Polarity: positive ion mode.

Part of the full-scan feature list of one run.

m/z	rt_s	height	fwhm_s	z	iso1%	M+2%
314.281	298	2.1e1	3	-	-	-
373.125	298	1.9e1	5	-	-	-
111.988	298	1.7e1	10	-	-	-
594.280	298	2.5e1	4	-	-	-
624.284	299	4.9e1	8	-	-	-
992.269	299	1.4e1	4	-	-	-
115.969	299	1.3e1	4	-	-	-
336.195	299	1.8e1	2	-	-	-
182.193	300	5.5e1	5	-	-	-
976.330	300	3.2e1	3	-	-	-
189.096	301	5.1e1	3	-	-	-
638.190	301	4.7e1	3	-	-	-
547.126	301	3.0e1	2	-	-	-
493.138	302	4.3e1	5	-	-	-
569.819	302	3.5e1	4	-	-	-
1331.313	302	3.0e1	2	-	-	-
693.127	302	2.0e1	3	-	-	-
661.173	302	1.9e1	3	-	-	-
169.981	302	1.5e1	9	-	-	-
540.243	302	4.1e1	3	-	-	-
534.222	302	4.1e1	6	-	-	-
561.161	303	1.9e1	3	-	-	-
110.019	303	1.3e1	9	-	-	-
596.279	304	5.1e1	4	-	-	-
708.102	304	2.3e1	3	-	-	-
775.212	304	3.2e1	2	-	-	-
595.297	305	1.3e1	3	-	-	-
509.136	305	3.5e1	4	-	-	-
186.961	307	4.2e1	24	-	-	-
358.277	307	2.4e1	3	-	-	-
551.188	308	4.6e1	3	-	-	-
787.206	309	6.0e1	4	-	-	-
110.020	309	1.6e1	13	-	-	-
128.954	310	4.6e1	15	-	-	-
393.206	310	4.4e1	3	-	-	-
824.165	310	1.8e1	3	-	-	-
111.019	311	4.8e1	7	-	-	-
378.241	311	1.9e1	5	-	-	-
477.289	312	4.1e1	3	-	-	-
297.227	312	2.8e1	2	-	-	-
158.007	312	2.7e1	8	-	-	-
171.997	313	1.4e1	7	-	-	-
115.970	313	1.3e1	11	-	-	-
209.158	314	5.9e1	3	-	-	-
416.268	314	2.2e1	3	-	-	-
551.244	314	2.0e1	5	-	-	-
761.261	314	2.0e1	4	-	-	-
509.156	314	1.5e1	4	-	-	-
550.248	315	3.8e1	7	-	-	-
105.035	315	3.6e1	3	-	-	-
401.170	315	2.5e1	7	-	-	-
123.049	315	2.2e1	3	-	-	-
891.191	315	5.2e1	3	1	49	-
875.192	316	2.0e1	3	-	-	-
787.219	316	1.5e1	3	-	-	-
633.098	317	2.8e1	6	-	-	-
534.256	317	2.0e1	3	-	-	-
579.193	317	1.3e1	5	-	-	-
593.065	317	2.3e1	6	-	-	-
1530.321	318	6.1e1	2	1	98	-
493.664	318	4.7e1	2	-	-	-
494.533	318	3.6e1	3	-	-	-
1241.371	318	3.3e1	4	-	-	-
1017.262	318	3.0e1	3	-	-	-
253.146	318	1.6e1	3	-	-	-
525.133	318	4.9e1	3	-	-	-
523.252	319	3.3e1	4	-	-	-
757.208	319	3.0e1	4	-	-	-
509.147	319	2.1e1	5	-	-	-
301.076	320	6.1e1	3	-	-	-
558.070	320	2.8e1	3	-	-	-
179.148	320	1.7e1	3	-	-	-
469.056	320	2.1e1	3	-	-	-
393.196	321	5.4e1	4	-	-	-
351.076	321	4.3e1	4	-	-	-
137.100	321	5.7e1	3	-	-	-
209.158	321	5.5e1	2	-	-	-
801.223	321	5.2e1	5	-	-	-
371.211	321	4.0e1	2	-	-	-
847.227	321	2.7e1	5	-	-	-
115.967	321	1.5e1	6	-	-	-
801.236	322	3.7e1	5	1	69	-
158.005	322	2.2e1	8	-	-	-
110.018	322	1.6e1	5	-	-	-
867.270	324	1.6e1	3	-	-	-
100.511	324	1.5e1	6	-	-	-
449.116	325	3.1e1	4	-	-	-
145.932	325	1.5e1	7	-	-	-
521.238	325	2.2e1	10	-	-	-
684.196	326	3.7e1	4	-	-	-
115.970	327	1.5e1	6	-	-	-
492.130	328	2.9e1	5	-	-	-
641.188	328	2.7e1	3	-	-	-
186.965	329	4.5e1	4	-	-	-
509.149	329	3.6e1	3	-	-	-
625.185	330	2.2e1	3	-	-	-
331.089	331	6.0e1	4	-	-	-
141.965	332	3.5e1	8	-	-	-
722.247	332	2.1e1	3	-	-	-
177.063	332	1.4e1	4	-	-	-
671.204	332	6.2e1	3	-	-	-
759.215	332	3.8e1	3	-	-	-
211.140	333	1.3e1	3	-	-	-
836.278	333	3.6e1	3	-	-	-
112.017	334	2.9e1	7	-	-	-
625.182	335	1.4e1	2	-	-	-
115.968	335	1.5e1	7	-	-	-
111.987	336	2.1e1	11	-	-	-
130.012	336	1.3e1	9	-	-	-
463.125	336	1.5e1	4	-	-	-
494.143	337	1.5e1	4	-	-	-
158.007	337	2.7e1	36	-	-	-
491.129	338	2.8e1	2	-	-	-
429.115	340	1.7e1	2	-	-	-
141.961	340	3.0e1	7	-	-	-
145.935	340	1.4e1	8	-	-	-
130.008	341	1.4e1	6	-	-	-
158.011	342	2.1e1	4	-	-	-
859.205	342	1.5e1	4	-	-	-
768.315	343	2.5e1	4	-	-	-
711.194	343	2.3e1	4	-	-	-
580.136	343	2.1e1	3	-	-	-
671.210	343	2.2e1	3	-	-	-
169.980	344	1.8e1	5	-	-	-
115.967	344	1.8e1	7	-	-	-
680.203	345	2.2e1	3	-	-	-
916.456	345	1.3e1	3	-	-	-
112.962	346	1.3e1	12	-	-	-
159.967	347	1.6e1	4	-	-	-
111.989	347	2.4e1	16	-	-	-
271.196	348	6.1e1	3	-	-	-
613.313	348	4.6e1	3	-	-	-
451.259	348	3.8e1	3	-	-	-
580.150	348	3.2e1	5	-	-	-
659.169	348	2.9e1	3	-	-	-
433.244	348	2.3e1	2	-	-	-
407.176	349	2.6e1	4	-	-	-
154.995	350	1.7e1	8	-	-	-
112.960	350	1.4e1	4	-	-	-
165.028	352	2.0e1	3	-	-	-
141.964	352	4.6e1	7	-	-	-
171.999	352	1.3e1	3	-	-	-
237.961	354	5.1e1	5	-	-	-
186.960	354	4.0e1	7	-	-	-
139.044	354	3.4e1	6	-	-	-
775.221	354	2.3e1	4	-	-	-
771.204	354	1.3e1	9	-	-	-
329.987	354	5.4e1	3	-	-	-
139.040	354	3.8e1	4	-	-	-
121.031	354	3.3e1	4	-	-	-
461.226	354	1.5e1	2	-	-	-
515.250	355	4.5e1	3	-	-	-
171.154	355	1.8e1	5	-	-	-
689.206	356	5.6e1	4	-	-	-
527.157	356	2.6e1	4	-	-	-
1478.200	356	2.0e1	4	-	-	-
367.110	357	3.8e1	4	-	-	-
717.212	357	3.5e1	4	-	-	-
1461.400	358	2.3e1	5	-	-	-
687.200	359	5.6e1	4	1	62	-
110.021	359	2.1e1	10	-	-	-
143.961	360	1.3e1	3	-	-	-
111.985	363	2.6e1	12	-	-	-
353.090	363	3.7e1	4	-	-	-
114.970	363	1.3e1	3	-	-	-
775.221	364	5.4e1	4	-	-	-
115.969	364	1.6e1	9	-	-	-
171.999	364	1.5e1	5	-	-	-
158.008	365	2.7e1	25	-	-	-
112.965	365	1.3e1	6	-	-	-
671.201	366	2.5e1	6	-	-	-
493.146	366	1.3e1	6	-	-	-
145.931	366	1.4e1	8	-	-	-
690.208	367	5.5e1	7	-	-	-
169.987	367	1.7e1	5	-	-	-
171.996	367	1.4e1	4	-	-	-
114.973	368	1.4e1	7	-	-	-
186.958	372	3.8e1	3	-	-	-
478.152	373	2.5e1	2	-	-	-
661.283	373	2.1e1	3	-	-	-
855.348	373	1.5e1	4	-	-	-
661.303	373	1.3e1	5	-	-	-
659.218	374	2.8e1	4	-	-	-
115.077	374	3.0e1	3	-	-	-
169.981	375	2.0e1	5	-	-	-
111.986	376	1.9e1	9	-	-	-
509.143	377	2.8e1	5	-	-	-
331.088	377	2.5e1	4	-	-	-
169.982	379	2.0e1	7	-	-	-
613.166	379	3.5e1	3	-	-	-
431.145	379	2.6e1	4	-	-	-
481.317	380	6.4e1	3	-	-	-
301.257	380	3.5e1	3	-	-	-
714.299	380	3.4e1	3	-	-	-
179.152	380	2.5e1	3	-	-	-
197.158	380	1.8e1	3	-	-	-
100.509	380	1.4e1	3	-	-	-
145.938	380	1.9e1	2	-	-	-
612.179	381	2.0e1	3	-	-	-
493.141	381	1.3e1	5	-	-	-
